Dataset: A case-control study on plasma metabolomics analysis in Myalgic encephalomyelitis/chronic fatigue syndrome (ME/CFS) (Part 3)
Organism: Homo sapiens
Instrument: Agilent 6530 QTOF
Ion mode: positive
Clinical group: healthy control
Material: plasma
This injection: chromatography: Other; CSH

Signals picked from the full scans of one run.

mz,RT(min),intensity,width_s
776.607,5.80,6.2e3,4
230.142,5.80,3.9e3,11
493.410,5.80,3.9e3,6
678.600,5.80,3.1e3,4
862.625,5.80,2.5e3,2
606.975,5.81,3.2e3,12
635.528,5.81,3.0e3,4
685.555,5.81,2.6e3,5
165.110,5.82,4.2e3,7
692.617,5.82,3.6e3,5
512.500,5.82,2.5e3,3
616.532,5.82,2.4e3,7
824.616,5.83,5.9e3,4
602.519,5.83,4.9e3,6
532.438,5.83,4.8e3,5
426.199,5.83,3.6e3,10
440.217,5.83,3.2e3,9
199.173,5.83,3.1e3,6
166.103,5.83,2.4e3,3
493.405,5.84,4.7e3,18
551.924,5.84,3.4e3,6
242.226,5.84,3.4e3,10
515.413,5.84,2.4e3,4
639.657,5.84,8.1e3,3
205.189,5.84,4.9e3,10
352.248,5.84,4.0e3,7
914.610,5.84,3.2e3,6
435.321,5.84,3.2e3,10
1136.873,5.84,2.8e3,6
533.443,5.84,2.7e3,3
545.931,5.84,2.3e3,21
538.538,5.85,8.3e3,5
138.126,5.85,3.8e3,6
1316.427,5.85,2.8e3,6
798.639,5.86,1.0e4,6
267.251,5.86,4.4e3,7
816.610,5.86,4.4e3,7
759.594,5.86,3.5e3,3
1314.432,5.86,3.3e3,5
350.260,5.86,3.1e3,4
1598.202,5.86,2.9e3,4
802.627,5.86,2.6e3,3
219.207,5.86,2.5e3,11
267.255,5.87,5.5e3,24
165.113,5.87,4.0e3,40
870.668,5.88,8.0e3,4
937.480,5.88,5.1e3,5
413.268,5.88,4.2e3,11
1624.221,5.88,3.5e3,3
894.554,5.88,2.9e3,3
718.625,5.89,9.3e3,4
690.599,5.89,3.9e3,3
520.890,5.89,3.1e3,8
1315.427,5.89,2.9e3,5
661.552,5.89,7.3e3,3
824.621,5.89,6.6e3,8
748.601,5.89,4.3e3,3
704.618,5.90,7.7e3,3
639.498,5.90,6.8e3,5
676.582,5.90,3.8e3,4
239.149,5.90,2.9e3,6
894.567,5.90,2.5e3,4
701.408,5.91,2.3e3,4
763.568,5.92,2.4e3,6
731.490,5.93,8.6e3,5
801.605,5.93,3.4e3,4
206.091,5.93,3.3e3,11
848.504,5.94,1.1e4,6
791.548,5.94,5.7e3,7
784.532,5.94,4.9e3,3
1347.884,5.94,4.5e3,4
272.261,5.94,2.9e3,14
963.584,5.94,2.8e3,5
898.612,5.94,2.8e3,4
607.389,5.94,2.3e3,5
818.571,5.94,4.1e3,4
694.500,5.94,3.1e3,4
1092.849,5.94,3.0e3,4
258.101,5.94,2.8e3,2
138.906,5.94,2.6e3,18
1236.959,5.95,7.4e3,3
732.495,5.95,4.9e3,5
214.090,5.95,3.2e3,4
150.027,5.95,2.6e3,10
551.928,5.96,3.9e3,50
590.490,5.96,2.8e3,4
242.121,5.97,3.5e3,5
1126.041,5.98,8.3e3,4
230.139,5.98,4.4e3,14
566.946,5.98,3.7e3,18
611.589,5.99,7.2e3,5
610.587,5.99,6.8e3,5
625.625,5.99,4.9e3,5
200.075,5.99,4.1e3,24
773.614,5.99,3.8e3,3
153.137,6.00,4.3e3,20
300.146,6.01,6.5e3,7
824.637,6.01,3.5e3,8
269.250,6.01,2.6e3,5
453.228,6.02,5.8e3,26
254.243,6.02,2.7e3,11
921.486,6.02,2.4e3,4
199.171,6.03,4.7e3,6
876.556,6.03,2.7e3,5
338.091,6.04,3.8e3,23
242.225,6.04,3.6e3,6
151.096,6.04,2.9e3,12
440.215,6.04,3.0e3,12
702.540,6.05,3.7e3,6
302.145,6.05,2.9e3,11
774.566,6.06,8.3e3,3
702.547,6.06,4.3e3,6
686.559,6.06,2.8e3,5
239.149,6.06,2.4e3,4
684.562,6.07,3.0e3,6
323.199,6.07,2.4e3,4
912.492,6.07,2.3e3,5
854.491,6.08,2.4e3,6
178.121,6.08,4.4e3,29
755.589,6.08,2.7e3,4
218.119,6.08,2.3e3,3
809.627,6.08,2.3e3,3
775.556,6.09,5.3e3,4
910.517,6.09,3.8e3,5
942.462,6.09,2.4e3,5
848.653,6.10,9.4e3,9
884.502,6.10,5.9e3,6
300.288,6.10,4.6e3,16
228.107,6.10,3.0e3,4
944.460,6.10,2.8e3,7
695.643,6.10,2.4e3,4
814.630,6.11,4.2e3,2
350.257,6.11,3.2e3,5
242.229,6.11,2.5e3,5
781.617,6.12,9.4e3,8
694.634,6.13,5.2e3,7
258.098,6.13,4.3e3,14
606.973,6.13,3.5e3,19
864.641,6.13,3.3e3,6
206.092,6.13,3.2e3,5
912.509,6.13,3.0e3,7
390.284,6.13,2.6e3,10
138.126,6.13,4.8e3,17
242.222,6.13,3.8e3,5
368.269,6.13,2.4e3,8
195.122,6.14,5.5e3,35
865.620,6.14,3.7e3,5
152.051,6.14,2.4e3,6
758.578,6.15,5.2e3,14
936.534,6.15,4.3e3,11
413.267,6.15,4.1e3,33
938.533,6.15,3.4e3,10
166.099,6.15,2.7e3,15
548.927,6.15,2.6e3,25
642.587,6.15,2.3e3,5
695.637,6.16,2.7e3,5
891.609,6.17,5.7e3,7
766.581,6.17,3.7e3,17
200.074,6.17,3.6e3,29
199.175,6.17,3.1e3,6
820.633,6.17,3.0e3,8
269.249,6.17,2.5e3,5
875.641,6.17,2.4e3,7
996.494,6.17,2.3e3,6
352.250,6.18,3.3e3,19
166.105,6.18,2.7e3,4
1547.226,6.18,2.6e3,4
162.116,6.18,2.4e3,3
784.581,6.18,3.9e3,9
1550.197,6.18,3.8e3,4
939.534,6.18,2.6e3,3
918.632,6.18,2.4e3,4
1599.267,6.19,7.0e3,4
638.650,6.19,3.0e3,6
1550.213,6.19,2.8e3,4
857.640,6.19,2.6e3,6
874.668,6.19,2.5e3,9
807.633,6.20,1.0e4,8
1573.254,6.20,5.9e3,4
824.644,6.20,3.1e3,3
281.163,6.20,2.6e3,8
381.284,6.20,2.6e3,16
1602.252,6.20,2.3e3,5
868.558,6.21,6.5e3,7
856.652,6.21,3.6e3,7
917.632,6.21,3.0e3,8
205.189,6.22,4.9e3,21
1290.430,6.23,5.6e3,8
228.105,6.23,4.1e3,17
865.619,6.23,2.6e3,3
869.562,6.23,4.1e3,6
684.202,6.24,1.0e4,5
206.089,6.24,3.3e3,7
849.640,6.24,2.8e3,5
926.523,6.24,2.5e3,7
254.242,6.24,2.4e3,3
839.636,6.25,8.7e3,5
1292.427,6.25,6.1e3,7
533.906,6.25,3.9e3,15
535.910,6.25,3.9e3,62
914.492,6.25,3.7e3,9
592.946,6.25,3.1e3,24
214.091,6.25,3.1e3,14
939.524,6.25,3.0e3,4
894.575,6.25,2.7e3,7
864.650,6.25,2.5e3,7
125.105,6.26,1.0e4,77
584.524,6.26,3.9e3,5
669.623,6.26,3.4e3,7
654.607,6.26,2.9e3,6
910.526,6.27,3.2e3,8
913.488,6.28,6.0e3,7
915.483,6.28,4.3e3,7
836.620,6.28,2.6e3,8
760.609,6.28,5.5e3,4
668.617,6.28,5.1e3,7
665.506,6.28,3.1e3,4
748.039,6.28,2.7e3,64
687.565,6.29,6.0e3,5
744.646,6.29,5.8e3,5
799.643,6.29,5.3e3,6
730.629,6.29,4.5e3,3
682.636,6.29,3.6e3,4
206.092,6.29,3.0e3,4
660.554,6.30,9.7e3,5
242.121,6.30,4.4e3,16
520.884,6.30,3.9e3,21
807.647,6.30,3.1e3,4
138.906,6.30,2.4e3,10
350.255,6.31,3.7e3,5
594.579,6.31,3.2e3,6
702.596,6.31,3.2e3,4
480.396,6.31,2.6e3,3
493.407,6.32,5.1e3,62
745.638,6.32,3.0e3,3
686.568,6.32,2.6e3,5
281.164,6.32,2.4e3,3
761.647,6.33,7.0e3,6
822.481,6.33,3.0e3,5
323.196,6.33,2.5e3,4
606.971,6.33,2.4e3,15
236.168,6.33,6.6e3,6
566.549,6.33,3.9e3,4
840.647,6.33,2.9e3,6
756.635,6.33,2.7e3,8
817.637,6.33,2.3e3,7
464.372,6.34,3.0e3,16
254.242,6.34,2.6e3,3
301.286,6.34,2.3e3,3
778.602,6.35,3.2e3,5
817.648,6.35,2.3e3,5
681.618,6.36,4.9e3,7
239.146,6.36,3.9e3,6
426.203,6.37,5.4e3,7
136.068,6.37,2.3e3,7
615.494,6.38,5.9e3,7
666.600,6.38,4.6e3,8
178.121,6.38,4.0e3,5
381.289,6.38,2.3e3,6
680.617,6.38,9.2e3,8
652.583,6.38,4.5e3,6
559.948,6.38,3.9e3,69
520.888,6.38,2.5e3,5
256.820,6.38,2.3e3,18
206.088,6.39,3.6e3,13
746.573,6.40,5.5e3,4
198.863,6.40,2.4e3,5
700.566,6.40,2.4e3,8
746.582,6.41,4.2e3,9
300.146,6.42,7.1e3,54
787.643,6.42,2.9e3,5
219.204,6.42,2.9e3,5
766.581,6.42,2.8e3,10
664.570,6.43,1.1e4,6
638.561,6.43,8.7e3,8
813.680,6.43,5.2e3,9
230.139,6.43,4.8e3,21
242.224,6.43,4.7e3,32
138.907,6.43,3.8e3,19
228.106,6.43,3.7e3,5
199.171,6.43,2.9e3,13
707.636,6.43,1.0e4,5
722.654,6.43,5.7e3,5
628.564,6.43,3.0e3,7
796.610,6.43,2.6e3,5
776.638,6.43,2.5e3,3
135.084,6.44,7.2e3,165
601.520,6.44,3.7e3,7
678.599,6.45,1.1e4,6
692.617,6.45,8.8e3,5
831.690,6.45,4.7e3,7
665.574,6.45,3.2e3,4
879.607,6.45,2.6e3,12
796.625,6.45,2.4e3,5
136.070,6.46,3.0e3,9
642.526,6.47,6.7e3,5
236.165,6.47,5.0e3,3
369.352,6.47,4.1e3,8
350.254,6.47,3.5e3,3
708.633,6.47,3.3e3,5
464.373,6.47,3.2e3,7
898.515,6.47,3.1e3,5
250.987,6.47,2.7e3,8
658.499,6.47,2.3e3,3
765.578,6.48,5.8e3,63
657.495,6.48,3.3e3,5
165.111,6.48,2.9e3,5
450.352,6.48,2.7e3,3
138.124,6.48,5.0e3,22
302.144,6.48,4.0e3,7
760.592,6.48,2.7e3,10
837.626,6.48,2.6e3,7
758.573,6.49,2.3e3,11
825.673,6.50,6.5e3,6
283.263,6.50,3.3e3,25
848.649,6.51,3.7e3,8
153.136,6.52,3.6e3,25
165.114,6.52,3.0e3,9
352.107,6.52,2.9e3,3
826.679,6.52,3.1e3,11
804.602,6.52,2.6e3,5
823.646,6.52,2.4e3,6
802.645,6.53,3.8e3,8
567.574,6.53,2.4e3,3
772.618,6.54,4.7e3,8
924.530,6.54,4.0e3,9
239.149,6.54,2.8e3,6
302.148,6.55,3.6e3,2
926.532,6.55,3.2e3,7
821.650,6.56,3.4e3,8
548.499,6.56,2.9e3,7
276.197,6.56,2.5e3,8
668.658,6.56,2.3e3,3
780.589,6.57,8.1e3,4
748.623,6.57,5.0e3,5
654.676,6.57,4.5e3,6
863.638,6.57,3.6e3,9
352.110,6.57,2.5e3,5
632.592,6.57,2.3e3,3
228.105,6.57,5.1e3,5
822.644,6.57,4.4e3,7
242.121,6.57,3.5e3,21
925.533,6.57,2.6e3,7
587.545,6.57,2.3e3,7
214.090,6.58,2.6e3,4
134.097,6.58,2.5e3,11
609.601,6.58,2.4e3,7
338.092,6.59,5.5e3,27
258.099,6.59,3.7e3,28
781.563,6.59,3.7e3,4
551.635,6.59,2.9e3,11
283.261,6.59,2.7e3,7
238.207,6.59,2.5e3,8
766.546,6.60,5.1e3,4
302.142,6.60,2.8e3,3
140.902,6.60,2.7e3,8
774.636,6.61,5.4e3,10
250.986,6.61,2.9e3,5
767.542,6.61,2.9e3,5
679.430,6.62,6.7e3,5
254.242,6.62,3.3e3,14
250.990,6.62,2.5e3,7
136.064,6.62,2.7e3,5
825.664,6.63,4.6e3,2
238.211,6.63,3.3e3,6
255.235,6.64,6.9e3,37
435.321,6.64,5.3e3,29
178.121,6.64,3.7e3,16
850.667,6.65,9.0e3,10
275.276,6.65,5.0e3,9
548.923,6.65,2.4e3,8
352.109,6.67,3.1e3,4
151.096,6.67,2.9e3,8
453.227,6.67,8.4e3,29
426.199,6.67,6.1e3,29
228.103,6.67,4.6e3,7
381.284,6.67,3.1e3,20
924.021,6.67,2.5e3,7
464.377,6.68,4.0e3,11
1147.327,6.68,2.8e3,4
140.904,6.69,2.4e3,5
254.823,6.69,2.4e3,3
752.565,6.70,4.2e3,17
652.664,6.70,2.3e3,5
938.548,6.71,7.7e3,3
267.254,6.71,5.8e3,46
996.503,6.71,3.6e3,2
252.225,6.71,2.3e3,6
825.655,6.72,6.9e3,6
851.668,6.72,6.9e3,8
878.675,6.72,4.8e3,8
775.646,6.72,2.4e3,3
731.568,6.72,2.3e3,3
136.065,6.72,3.6e3,4
352.249,6.72,3.5e3,6
1315.499,6.72,3.2e3,8
951.580,6.72,3.0e3,14
219.202,6.72,2.6e3,6
780.591,6.73,8.3e3,6
826.669,6.73,5.4e3,7
